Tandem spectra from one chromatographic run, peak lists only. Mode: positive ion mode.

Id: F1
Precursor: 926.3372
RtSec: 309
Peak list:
156.064 0.38
173.946 0.13
233.081 0.38
237.166 0.12
247.936 0.12
270.137 0.12
273.075 0.23
301.139 0.23
323.198 0.13
388.137 0.84
389.140 0.13
444.198 1.00
445.203 0.52
446.209 0.13
527.138 0.14
578.009 0.13
677.979 0.15
692.375 0.13
922.007 0.56
922.216 0.13
923.005 0.32
924.017 0.16
//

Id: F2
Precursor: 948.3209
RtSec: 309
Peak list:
167.997 0.10
180.913 0.10
181.071 0.10
257.083 0.09
319.062 0.08
324.836 0.08
341.116 0.08
360.147 0.09
379.202 0.10
419.255 0.09
466.189 0.17
474.072 0.10
486.806 0.10
497.349 0.11
505.141 1.00
506.086 0.09
506.151 0.39
507.166 0.13
514.264 0.08
527.121 0.30
528.117 0.15
586.066 0.08
//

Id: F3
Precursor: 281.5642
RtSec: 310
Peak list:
105.015 0.28
114.024 0.23
115.051 0.21
119.014 0.21
130.066 0.81
131.067 0.21
139.011 0.35
142.064 0.36
148.017 0.60
151.060 0.21
165.068 0.33
166.028 1.00
169.066 0.22
171.097 0.24
174.028 0.38
175.036 0.68
178.132 0.21
183.080 0.31
205.073 0.21
223.035 0.22
238.065 0.42
239.076 0.44
//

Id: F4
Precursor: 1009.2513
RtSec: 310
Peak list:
208.229 0.06
215.047 0.06
219.046 0.06
224.086 0.07
248.053 0.05
262.830 0.06
305.764 0.05
351.411 0.06
429.312 0.08
439.157 0.06
440.051 0.06
521.108 0.08
522.120 0.07
523.109 0.06
527.122 1.00
528.127 0.24
529.110 0.10
529.591 0.07
529.893 0.07
536.576 0.06
701.117 0.06
817.143 0.06
//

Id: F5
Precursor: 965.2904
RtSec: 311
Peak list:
130.067 0.27
131.067 0.16
131.126 0.10
146.058 0.19
166.993 0.10
169.059 0.11
171.095 0.17
188.070 0.38
239.071 0.10
249.063 0.10
251.082 0.13
273.816 0.12
285.865 0.10
437.149 0.67
438.153 0.15
444.215 0.10
465.143 0.25
483.153 1.00
484.165 0.29
521.107 0.09
612.472 0.13
627.069 0.10
//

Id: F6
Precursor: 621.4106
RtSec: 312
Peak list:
173.060 0.35
200.045 0.35
201.116 0.36
214.927 0.25
330.832 0.35
344.983 0.26
348.942 0.21
360.861 0.46
394.856 0.35
416.501 0.22
439.095 0.17
444.341 0.32
458.817 0.24
459.991 0.33
479.160 0.32
488.133 0.31
523.854 0.24
555.148 0.41
600.093 0.45
619.115 0.25
619.400 0.95
621.415 1.00
//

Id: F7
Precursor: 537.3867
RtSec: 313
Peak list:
103.034 0.52
105.070 0.42
163.053 0.50
198.065 0.28
233.019 0.32
264.847 0.27
271.263 0.19
288.908 0.13
294.043 0.46
296.121 0.42
341.829 0.27
365.135 0.42
365.245 0.24
368.826 0.47
401.213 0.37
420.120 0.37
432.766 0.27
464.106 0.35
479.117 0.49
481.171 0.25
535.369 0.14
537.385 1.00
//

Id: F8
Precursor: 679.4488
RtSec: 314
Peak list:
135.006 0.76
215.140 0.57
256.965 0.69
262.901 0.60
299.329 0.64
313.124 0.91
369.927 0.59
386.837 0.81
390.124 0.62
408.968 0.52
437.195 1.00
480.534 0.41
489.339 0.47
497.775 0.50
513.303 0.43
540.724 0.40
553.269 0.72
575.796 0.76
596.680 0.59
596.719 0.59
661.653 0.57
662.401 0.55
//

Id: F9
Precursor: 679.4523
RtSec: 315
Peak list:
120.081 0.08
133.977 0.08
226.952 0.08
231.015 0.07
236.116 0.07
244.007 0.08
297.126 0.07
309.213 0.07
334.830 0.09
371.173 0.09
388.856 0.12
424.070 0.08
427.878 0.09
429.019 0.10
450.812 0.08
451.798 0.09
479.849 0.09
487.993 0.08
517.102 0.09
546.799 0.08
676.764 0.09
679.460 1.00
//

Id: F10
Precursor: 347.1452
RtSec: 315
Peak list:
105.070 0.24
126.102 0.36
131.087 0.24
132.088 0.24
159.082 0.26
160.048 0.25
160.085 0.27
165.041 0.25
176.052 0.35
177.093 0.29
187.074 0.35
188.075 0.28
189.055 0.65
204.071 0.30
204.091 0.27
205.086 0.29
230.842 0.29
234.096 0.30
263.091 0.50
264.099 0.49
291.086 1.00
292.091 0.31
//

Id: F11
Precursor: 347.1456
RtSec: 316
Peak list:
125.026 0.17
133.066 0.26
147.046 0.25
148.020 0.17
163.041 0.23
173.065 0.16
176.051 0.17
177.092 0.27
187.079 0.43
188.080 0.29
189.056 1.00
204.077 0.35
205.087 0.72
209.043 0.28
217.051 0.44
217.087 0.35
221.046 0.28
263.093 0.76
264.092 0.20
291.089 1.00
292.090 0.25
347.145 0.22
//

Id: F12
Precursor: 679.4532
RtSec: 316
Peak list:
175.032 0.02
193.025 0.03
245.087 0.02
274.146 0.03
293.903 0.03
294.828 0.03
319.986 0.02
326.725 0.02
331.191 0.03
365.059 0.03
371.203 0.03
380.984 0.03
442.400 0.04
462.804 0.02
478.003 0.02
565.138 0.02
579.053 0.03
581.119 0.02
598.101 0.02
608.872 0.03
662.488 0.03
679.461 1.00
//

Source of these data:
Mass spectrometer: maXis
Preparation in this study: Compounds diluted from 10 mM DMSO stock to 10 µM in methanol; Kinetex C18 column, 7 min water-acetonitrile gradient with 0.1% formic acid; maXis qTOF, positive ESI, data-dependent MS/MS.
Method: Bruker maXis qTOF, positive ESI, C18 reversed phase LC-MS/MS
Material: natural product library compound MLS001162685
Run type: standard
Study: NIH Natural Products Library
Accession: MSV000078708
